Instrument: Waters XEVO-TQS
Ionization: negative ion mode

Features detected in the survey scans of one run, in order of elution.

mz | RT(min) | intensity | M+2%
133.045 | 4.49 | 1.0e6 | -
59.395 | 4.52 | 4.6e6 | -
245.432 | 4.52 | 2.1e6 | -
273.223 | 4.52 | 1.7e6 | -
157.317 | 4.52 | 1.7e6 | -
155.716 | 4.52 | 1.7e6 | -
281.035 | 4.52 | 1.6e6 | -
170.381 | 4.52 | 1.5e6 | -
174.991 | 4.55 | 3.5e6 | -
94.940 | 4.55 | 3.5e6 | -
213.414 | 4.55 | 2.8e6 | -
310.938 | 4.55 | 2.3e6 | -
195.420 | 4.55 | 2.3e6 | -
335.334 | 4.55 | 2.3e6 | -
94.492 | 4.55 | 2.0e6 | -
173.711 | 4.55 | 1.8e6 | -
118.444 | 4.55 | 1.6e6 | -
316.573 | 4.55 | 1.6e6 | -
196.764 | 4.55 | 1.5e6 | -
282.892 | 4.55 | 1.5e6 | -
286.670 | 4.55 | 1.4e6 | -
202.656 | 4.55 | 1.1e6 | -
244.535 | 4.55 | 1.1e6 | -
163.336 | 4.55 | 1.0e6 | -
169.676 | 4.55 | 9.7e5 | -
262.721 | 4.59 | 4.2e6 | -
116.971 | 4.59 | 3.8e6 | -
94.684 | 4.59 | 3.2e6 | -
95.132 | 4.59 | 3.1e6 | -
174.479 | 4.59 | 3.0e6 | -
173.967 | 4.59 | 2.8e6 | -
174.031 | 4.59 | 2.7e6 | -
273.735 | 4.59 | 2.5e6 | -
311.322 | 4.59 | 2.5e6 | -
119.276 | 4.59 | 2.5e6 | -
174.223 | 4.59 | 2.0e6 | -
335.206 | 4.59 | 1.9e6 | -
159.942 | 4.59 | 1.7e6 | -
62.021 | 4.59 | 1.6e6 | -
62.085 | 4.59 | 1.5e6 | -
155.844 | 4.59 | 1.5e6 | -
273.479 | 4.59 | 1.5e6 | -
119.340 | 4.59 | 1.5e6 | -
287.246 | 4.59 | 1.4e6 | -
210.725 | 4.59 | 1.3e6 | -
283.596 | 4.59 | 1.2e6 | -
197.277 | 4.59 | 1.0e6 | -
310.746 | 4.62 | 3.6e6 | -
156.676 | 4.62 | 1.9e6 | -
233.970 | 4.62 | 1.8e6 | -
195.804 | 4.62 | 1.7e6 | -
195.932 | 4.62 | 1.4e6 | -
273.351 | 4.62 | 1.3e6 | -
156.484 | 4.62 | 1.2e6 | -
304.791 | 4.62 | 8.8e5 | -
195.356 | 4.66 | 3.6e6 | -
316.829 | 4.66 | 2.2e6 | -
155.780 | 4.66 | 1.4e6 | -
282.828 | 4.66 | 8.7e5 | -
156.932 | 4.72 | 1.8e6 | -
292.433 | 4.72 | 1.7e6 | -
310.426 | 4.72 | 1.4e6 | -
195.996 | 4.76 | 1.6e6 | -
196.124 | 4.76 | 1.5e6 | -
283.020 | 4.76 | 1.4e6 | -
216.680 | 4.79 | 1.7e6 | -
311.258 | 4.79 | 1.6e6 | -
132.725 | 4.79 | 1.5e6 | -
263.234 | 4.83 | 3.9e6 | -
196.188 | 4.83 | 2.4e6 | -
234.546 | 4.83 | 2.2e6 | -
273.927 | 4.83 | 1.9e6 | -
232.369 | 4.83 | 1.5e6 | -
254.845 | 4.83 | 1.5e6 | -
143.292 | 4.83 | 1.4e6 | -
196.700 | 4.83 | 1.2e6 | -
172.366 | 4.86 | 3.1e6 | -
233.585 | 4.86 | 2.7e6 | -
77.008 | 4.86 | 2.5e6 | -
173.839 | 4.86 | 2.1e6 | -
76.623 | 4.86 | 2.0e6 | -
156.740 | 4.86 | 1.8e6 | -
77.136 | 4.86 | 1.8e6 | -
196.957 | 4.86 | 1.7e6 | -
202.976 | 4.86 | 1.6e6 | -
280.907 | 4.86 | 1.6e6 | -
132.981 | 4.86 | 1.4e6 | -
341.033 | 4.86 | 9.8e5 | -
76.559 | 4.86 | 9.4e5 | -
95.004 | 4.89 | 4.4e6 | -
59.395 | 4.89 | 4.0e6 | -
174.671 | 4.89 | 3.2e6 | -
216.744 | 4.89 | 3.1e6 | -
174.543 | 4.89 | 3.0e6 | -
94.620 | 4.89 | 2.9e6 | -
58.370 | 4.89 | 2.8e6 | -
216.872 | 4.89 | 2.8e6 | -
58.306 | 4.89 | 2.8e6 | -
216.616 | 4.89 | 2.4e6 | -
175.376 | 4.89 | 2.3e6 | -
116.394 | 4.89 | 1.6e6 | -
217.256 | 4.89 | 1.6e6 | -
234.418 | 4.89 | 1.4e6 | -
132.853 | 4.89 | 1.3e6 | -
272.454 | 4.89 | 1.2e6 | -
337.063 | 4.89 | 1.1e6 | -
62.213 | 4.89 | 1.0e6 | -
118.764 | 4.93 | 4.1e6 | -
173.519 | 4.93 | 3.7e6 | -
118.636 | 4.93 | 2.8e6 | -
76.880 | 4.93 | 2.1e6 | -
208.867 | 4.93 | 2.0e6 | -
235.378 | 4.93 | 2.0e6 | -
217.192 | 4.93 | 1.9e6 | -
283.404 | 4.93 | 1.9e6 | -
188.760 | 4.93 | 1.7e6 | -
61.829 | 4.93 | 1.5e6 | -
156.036 | 4.93 | 1.4e6 | -
140.666 | 4.93 | 1.2e6 | -
174.799 | 4.96 | 2.8e6 | -
59.459 | 4.96 | 2.5e6 | -
195.612 | 4.96 | 2.2e6 | -
263.618 | 4.96 | 2.0e6 | -
61.957 | 4.96 | 1.8e6 | -
174.351 | 4.96 | 1.7e6 | -
157.381 | 4.96 | 1.7e6 | -
234.866 | 4.96 | 1.7e6 | -
264.130 | 4.96 | 1.6e6 | -
234.290 | 4.96 | 1.6e6 | -
316.701 | 4.96 | 1.4e6 | -
61.637 | 4.96 | 1.4e6 | -
272.967 | 4.96 | 1.3e6 | -
322.720 | 4.96 | 1.3e6 | -
287.182 | 4.96 | 1.2e6 | -
315.100 | 4.96 | 1.0e6 | -
155.395 | 5.00 | 4.2e6 | -
245.176 | 5.00 | 3.5e6 | -
157.060 | 5.00 | 3.2e6 | -
335.078 | 5.00 | 3.1e6 | -
118.572 | 5.00 | 2.9e6 | -
310.618 | 5.00 | 2.8e6 | -
334.694 | 5.00 | 2.6e6 | -
235.058 | 5.00 | 2.3e6 | -
275.016 | 5.00 | 2.2e6 | -
169.996 | 5.00 | 1.8e6 | -
334.758 | 5.00 | 1.8e6 | -
62.021 | 5.00 | 1.8e6 | -
156.612 | 5.00 | 1.7e6 | -
156.228 | 5.00 | 1.7e6 | -
76.816 | 5.00 | 1.7e6 | -
170.125 | 5.00 | 1.6e6 | -
169.740 | 5.00 | 1.6e6 | -
264.066 | 5.00 | 1.5e6 | -
272.775 | 5.00 | 1.5e6 | -
188.824 | 5.00 | 1.2e6 | -
286.734 | 5.00 | 1.1e6 | -
208.611 | 5.00 | 9.7e5 | -
312.923 | 5.00 | 8.4e5 | -
245.240 | 5.03 | 3.5e6 | -
194.459 | 5.03 | 2.9e6 | -
156.996 | 5.03 | 2.2e6 | -
209.124 | 5.03 | 2.0e6 | -
195.740 | 5.03 | 1.6e6 | -
197.149 | 5.03 | 1.4e6 | -
208.675 | 5.03 | 1.4e6 | -
96.797 | 5.03 | 1.4e6 | -
157.125 | 5.06 | 2.5e6 | -
173.711 | 5.06 | 2.3e6 | -
232.369 | 5.06 | 2.3e6 | -
208.739 | 5.06 | 8.8e5 | -
281.163 | 5.06 | 7.7e5 | -
212.454 | 5.10 | 2.3e6 | -
272.711 | 5.10 | 1.9e6 | -
273.479 | 5.10 | 1.6e6 | -
208.996 | 5.10 | 1.6e6 | -
334.822 | 5.13 | 2.0e6 | -
202.976 | 5.13 | 1.6e6 | -
255.357 | 5.13 | 1.5e6 | -
273.095 | 5.17 | 1.6e6 | -
195.676 | 5.20 | 2.0e6 | -
274.119 | 5.20 | 1.9e6 | -
255.037 | 5.20 | 1.9e6 | -
175.055 | 5.23 | 3.0e6 | -
235.122 | 5.23 | 2.1e6 | -
335.462 | 5.23 | 1.8e6 | -
310.554 | 5.23 | 1.6e6 | -
156.036 | 5.23 | 1.6e6 | -
234.034 | 5.23 | 1.4e6 | -
213.350 | 5.27 | 4.4e6 | -
117.163 | 5.27 | 4.3e6 | -
168.331 | 5.27 | 4.0e6 | -
58.370 | 5.27 | 3.8e6 | -
118.892 | 5.27 | 3.8e6 | -
119.084 | 5.27 | 3.7e6 | -
119.276 | 5.27 | 3.5e6 | -
310.682 | 5.27 | 3.3e6 | -
334.630 | 5.27 | 2.9e6 | -
118.508 | 5.27 | 2.5e6 | -
61.701 | 5.27 | 2.4e6 | -
76.559 | 5.27 | 2.1e6 | -
337.319 | 5.27 | 1.8e6 | -
132.917 | 5.27 | 1.7e6 | -
316.637 | 5.27 | 1.7e6 | -
203.232 | 5.27 | 1.6e6 | -
169.612 | 5.27 | 1.5e6 | -
133.109 | 5.27 | 1.3e6 | -
197.085 | 5.27 | 1.3e6 | -
196.957 | 5.27 | 1.3e6 | -
203.168 | 5.27 | 1.2e6 | -
297.171 | 5.27 | 9.7e5 | -
117.099 | 5.30 | 4.4e6 | -
117.291 | 5.30 | 4.4e6 | -
310.938 | 5.30 | 3.9e6 | -
293.265 | 5.30 | 3.6e6 | -
77.008 | 5.30 | 3.4e6 | -
76.751 | 5.30 | 3.3e6 | -
174.287 | 5.30 | 3.2e6 | -
76.687 | 5.30 | 2.6e6 | -
335.398 | 5.30 | 2.5e6 | -
234.674 | 5.30 | 2.4e6 | -
311.130 | 5.30 | 2.4e6 | -
58.306 | 5.30 | 2.2e6 | -
117.355 | 5.30 | 1.9e6 | -
209.188 | 5.30 | 1.8e6 | -
196.252 | 5.30 | 1.1e6 | -
117.803 | 5.30 | 1.1e6 | -
169.548 | 5.34 | 3.7e6 | -
194.587 | 5.34 | 3.5e6 | -
155.459 | 5.34 | 3.5e6 | -
311.066 | 5.34 | 3.3e6 | -
234.802 | 5.34 | 2.8e6 | -
163.272 | 5.34 | 2.7e6 | -
163.336 | 5.34 | 2.5e6 | -
61.957 | 5.34 | 2.5e6 | -
163.144 | 5.34 | 2.2e6 | -
175.312 | 5.34 | 2.2e6 | -
235.186 | 5.34 | 2.1e6 | -
255.165 | 5.34 | 2.0e6 | -
162.632 | 5.34 | 1.9e6 | -
273.607 | 5.34 | 1.8e6 | -
316.893 | 5.34 | 1.8e6 | -
162.568 | 5.34 | 1.7e6 | -
196.828 | 5.34 | 1.6e6 | -
272.583 | 5.34 | 1.6e6 | -
155.588 | 5.34 | 1.4e6 | -
283.020 | 5.34 | 1.3e6 | -
157.317 | 5.34 | 1.3e6 | -
209.316 | 5.34 | 1.1e6 | -
174.927 | 5.37 | 3.6e6 | -
263.362 | 5.37 | 3.3e6 | -
292.369 | 5.37 | 2.5e6 | -
245.560 | 5.37 | 1.9e6 | -
235.442 | 5.37 | 1.8e6 | -
233.970 | 5.37 | 1.8e6 | -
202.848 | 5.37 | 1.8e6 | -
155.652 | 5.37 | 1.7e6 | -
208.803 | 5.37 | 1.7e6 | -
293.585 | 5.37 | 1.3e6 | -
292.945 | 5.40 | 4.4e6 | -
292.689 | 5.40 | 3.8e6 | -
264.002 | 5.40 | 2.7e6 | -
273.671 | 5.40 | 2.5e6 | -
255.101 | 5.40 | 2.2e6 | -
254.973 | 5.40 | 2.0e6 | -
234.418 | 5.40 | 1.6e6 | -
274.376 | 5.40 | 1.4e6 | -
133.237 | 5.40 | 1.2e6 | -
244.535 | 5.44 | 1.6e6 | -
283.212 | 5.44 | 1.1e6 | -
340.777 | 5.47 | 2.1e6 | -
254.845 | 5.47 | 1.5e6 | -
117.867 | 5.47 | 1.3e6 | -
296.787 | 5.47 | 1.3e6 | -
235.058 | 5.51 | 2.4e6 | -
208.996 | 5.51 | 1.3e6 | -
311.579 | 5.51 | 1.2e6 | -
255.037 | 5.54 | 1.9e6 | -
218.601 | 5.54 | 1.8e6 | -
117.995 | 5.54 | 1.4e6 | -
216.488 | 5.54 | 1.1e6 | -
194.523 | 5.57 | 3.6e6 | -
274.055 | 5.57 | 3.0e6 | -
273.799 | 5.57 | 2.8e6 | -
274.119 | 5.57 | 2.8e6 | -
317.085 | 5.57 | 1.2e6 | -
175.055 | 5.61 | 3.7e6 | -
95.260 | 5.61 | 3.2e6 | -
157.253 | 5.61 | 2.6e6 | -
310.426 | 5.61 | 2.3e6 | -
157.189 | 5.61 | 1.9e6 | -
255.549 | 5.61 | 1.6e6 | -
340.649 | 5.61 | 1.4e6 | -
288.655 | 5.61 | 1.0e6 | -
262.785 | 5.64 | 4.3e6 | -
293.009 | 5.64 | 4.3e6 | -
293.073 | 5.64 | 3.7e6 | -
168.331 | 5.64 | 3.2e6 | -
58.306 | 5.64 | 3.2e6 | -
245.496 | 5.64 | 2.7e6 | -
310.618 | 5.64 | 2.6e6 | -
195.868 | 5.64 | 2.1e6 | -
273.863 | 5.64 | 2.0e6 | -
273.991 | 5.64 | 2.0e6 | -
61.829 | 5.64 | 1.8e6 | -
317.149 | 5.64 | 1.8e6 | -
76.944 | 5.64 | 1.5e6 | -
156.548 | 5.64 | 1.5e6 | -
283.148 | 5.64 | 1.4e6 | -
317.021 | 5.64 | 1.4e6 | -
203.104 | 5.64 | 1.3e6 | -
220.522 | 5.64 | 1.3e6 | -
281.163 | 5.64 | 1.2e6 | -
220.138 | 5.64 | 9.2e5 | -
293.201 | 5.68 | 3.9e6 | -
155.459 | 5.68 | 3.3e6 | -
162.696 | 5.68 | 2.3e6 | -
174.543 | 5.68 | 2.3e6 | -
156.164 | 5.68 | 1.9e6 | -
155.780 | 5.68 | 1.9e6 | -
197.021 | 5.68 | 1.9e6 | -
155.844 | 5.68 | 1.8e6 | -
316.701 | 5.68 | 1.8e6 | -
156.292 | 5.68 | 1.7e6 | -
217.320 | 5.68 | 1.6e6 | -
233.906 | 5.68 | 1.5e6 | -
61.637 | 5.68 | 1.3e6 | -
256.958 | 5.68 | 1.2e6 | -
311.515 | 5.68 | 1.1e6 | -
169.548 | 5.71 | 4.2e6 | -
293.265 | 5.71 | 3.8e6 | -
94.940 | 5.71 | 3.4e6 | -
118.956 | 5.71 | 3.2e6 | -
292.497 | 5.71 | 3.1e6 | -
293.457 | 5.71 | 3.0e6 | -
94.684 | 5.71 | 2.9e6 | -
216.808 | 5.71 | 2.6e6 | -
95.324 | 5.71 | 2.5e6 | -
217.192 | 5.71 | 2.1e6 | -
272.775 | 5.71 | 2.1e6 | -
283.340 | 5.71 | 2.1e6 | -
263.618 | 5.71 | 2.0e6 | -
175.376 | 5.71 | 2.0e6 | -
335.526 | 5.71 | 2.0e6 | -
174.415 | 5.71 | 1.9e6 | -
94.492 | 5.71 | 1.8e6 | -
132.981 | 5.71 | 1.7e6 | -
263.682 | 5.71 | 1.4e6 | -
233.714 | 5.71 | 1.4e6 | -
76.816 | 5.71 | 1.2e6 | -
322.720 | 5.71 | 9.4e5 | -
174.671 | 5.74 | 3.6e6 | -
175.184 | 5.74 | 3.2e6 | -
118.892 | 5.74 | 3.0e6 | -
195.484 | 5.74 | 2.5e6 | -
310.490 | 5.74 | 2.2e6 | -
217.000 | 5.74 | 2.1e6 | -
235.314 | 5.74 | 2.0e6 | -
255.614 | 5.74 | 1.8e6 | -
255.421 | 5.74 | 1.7e6 | -
195.804 | 5.74 | 1.6e6 | -
335.398 | 5.74 | 1.6e6 | -
340.585 | 5.74 | 1.4e6 | -
311.386 | 5.74 | 1.3e6 | -
173.583 | 5.74 | 1.2e6 | -
133.237 | 5.74 | 1.1e6 | -
234.930 | 5.78 | 3.1e6 | -
174.159 | 5.78 | 3.1e6 | -
262.529 | 5.78 | 2.9e6 | -
235.186 | 5.78 | 2.8e6 | -
244.792 | 5.78 | 2.6e6 | -
272.711 | 5.78 | 2.4e6 | -
169.996 | 5.78 | 1.5e6 | -
281.355 | 5.78 | 1.5e6 | -
286.926 | 5.78 | 1.4e6 | -
209.060 | 5.78 | 1.3e6 | -
315.164 | 5.78 | 1.2e6 | -
262.593 | 5.81 | 3.8e6 | -
254.909 | 5.81 | 2.4e6 | -
195.740 | 5.81 | 2.1e6 | -
218.601 | 5.81 | 1.9e6 | -
197.085 | 5.88 | 2.0e6 | -
317.149 | 5.88 | 1.5e6 | -
254.717 | 5.88 | 1.4e6 | -
292.817 | 5.95 | 3.6e6 | -
162.888 | 5.95 | 2.5e6 | -
155.908 | 5.95 | 2.1e6 | -
202.912 | 5.95 | 1.9e6 | -
208.996 | 5.95 | 1.5e6 | -
234.034 | 5.95 | 1.4e6 | -
202.784 | 5.95 | 1.3e6 | -
208.803 | 5.95 | 1.3e6 | -
263.682 | 5.95 | 1.0e6 | -
293.137 | 5.98 | 3.7e6 | -
116.523 | 5.98 | 3.2e6 | -
174.095 | 5.98 | 3.2e6 | -
234.162 | 5.98 | 2.5e6 | -
274.183 | 5.98 | 2.1e6 | -
61.701 | 5.98 | 1.8e6 | -
61.765 | 5.98 | 1.8e6 | -
273.095 | 5.98 | 1.7e6 | -
